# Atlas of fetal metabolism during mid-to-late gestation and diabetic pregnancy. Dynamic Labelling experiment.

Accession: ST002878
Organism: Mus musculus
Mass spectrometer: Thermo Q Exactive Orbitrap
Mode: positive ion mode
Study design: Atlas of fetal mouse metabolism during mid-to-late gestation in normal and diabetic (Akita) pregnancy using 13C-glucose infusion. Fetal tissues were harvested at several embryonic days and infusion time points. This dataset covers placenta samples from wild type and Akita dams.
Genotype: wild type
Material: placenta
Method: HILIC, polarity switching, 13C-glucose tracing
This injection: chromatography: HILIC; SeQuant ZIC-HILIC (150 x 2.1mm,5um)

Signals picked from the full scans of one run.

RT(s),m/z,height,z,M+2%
570,175.1185,5.2e3,-,-
570,406.2011,5.0e3,-,-
570,666.2423,4.9e3,-,-
570,340.8818,4.7e3,-,-
574,276.1543,7.4e4,1,-
574,304.1602,7.3e4,1,-
574,744.0793,5.0e4,1,-
574,621.8174,4.0e4,-,-
574,445.1629,2.6e4,-,-
574,892.2863,1.8e4,-,-
574,156.9480,1.3e4,-,-
574,372.5434,1.2e4,-,-
574,997.8982,1.1e4,-,-
574,216.0655,1.0e4,-,-
574,340.0795,7.5e3,-,-
574,234.0665,7.2e3,-,-
574,166.9745,6.9e3,-,-
574,250.8909,6.3e3,-,-
574,232.0398,4.4e3,-,-
577,621.0658,4.2e4,-,-
577,230.9633,2.6e4,-,-
577,274.9093,1.1e4,-,-
581,260.1958,6.9e4,-,-
581,221.1486,5.9e4,-,-
581,404.0236,5.7e4,-,-
581,161.1280,1.1e4,-,-
584,148.0599,5.7e4,-,-
584,238.0370,5.0e4,-,-
584,140.9943,5.0e4,-,-
584,308.0898,4.9e4,1,-
584,208.9817,4.4e4,-,-
584,327.0782,3.4e4,-,-
584,146.1171,2.7e4,-,-
584,339.0574,2.5e4,-,-
584,305.0968,2.2e4,-,-
584,190.0098,2.0e4,-,-
584,143.0010,1.2e4,-,-
584,870.3045,9.0e3,-,-
584,228.1225,8.8e3,-,-
588,212.0836,8.3e4,-,-
588,213.0937,6.0e4,-,-
588,590.0874,5.5e4,-,-
588,275.5662,4.2e4,-,-
588,853.0540,3.8e4,1,-
588,248.0756,3.6e4,-,-
588,262.0496,3.4e4,-,-
588,190.1068,2.4e4,-,-
588,212.1085,2.3e4,-,-
588,168.0684,2.2e4,-,-
588,228.1950,2.1e4,-,-
588,159.1123,1.9e4,-,-
588,212.0776,1.9e4,-,-
588,333.0850,1.3e4,-,-
588,466.0115,1.3e4,-,-
588,212.1278,1.2e4,-,-
588,176.1276,1.1e4,-,-
588,147.0800,1.0e4,-,-
588,667.0796,1.0e4,-,-
588,420.3176,9.9e3,-,-
588,290.2677,9.5e3,-,-
588,226.1794,9.4e3,-,-
588,198.1121,7.2e3,-,-
588,169.1331,6.7e3,-,-
588,140.1066,6.3e3,-,-
588,157.0855,6.2e3,-,-
588,166.0857,6.2e3,-,-
588,153.1270,6.1e3,-,-
588,238.1790,6.0e3,-,-
588,156.1379,5.0e3,-,-
588,396.1673,4.4e3,-,-
591,276.1947,8.4e4,1,-
591,657.1204,8.1e4,1,-
591,755.0872,7.8e4,1,19
591,651.1129,6.5e4,1,-
591,190.0493,4.6e4,1,-
591,313.0629,4.5e4,-,-
591,298.5690,3.8e4,-,-
591,70.5704,3.6e4,-,-
591,484.2750,3.3e4,-,-
591,348.0690,3.2e4,-,-
591,679.1020,3.1e4,-,-
591,142.0859,3.0e4,-,-
591,669.0756,2.7e4,1,54
591,315.0784,2.3e4,-,-
591,269.5664,2.3e4,-,-
591,777.0689,2.0e4,-,-
591,844.4141,1.8e4,-,-
591,355.0728,1.7e4,-,-
591,154.0858,1.7e4,-,-
591,329.0368,1.4e4,-,-
591,84.0448,1.4e4,-,-
591,799.0519,1.2e4,-,-
591,196.0799,1.1e4,-,-
591,153.1018,1.1e4,-,-
591,158.0807,1.0e4,-,-
591,423.1813,1.0e4,-,-
591,314.1457,9.1e3,-,-
591,220.1322,8.4e3,-,-
591,158.1647,7.9e3,-,-
591,226.1065,7.5e3,-,-
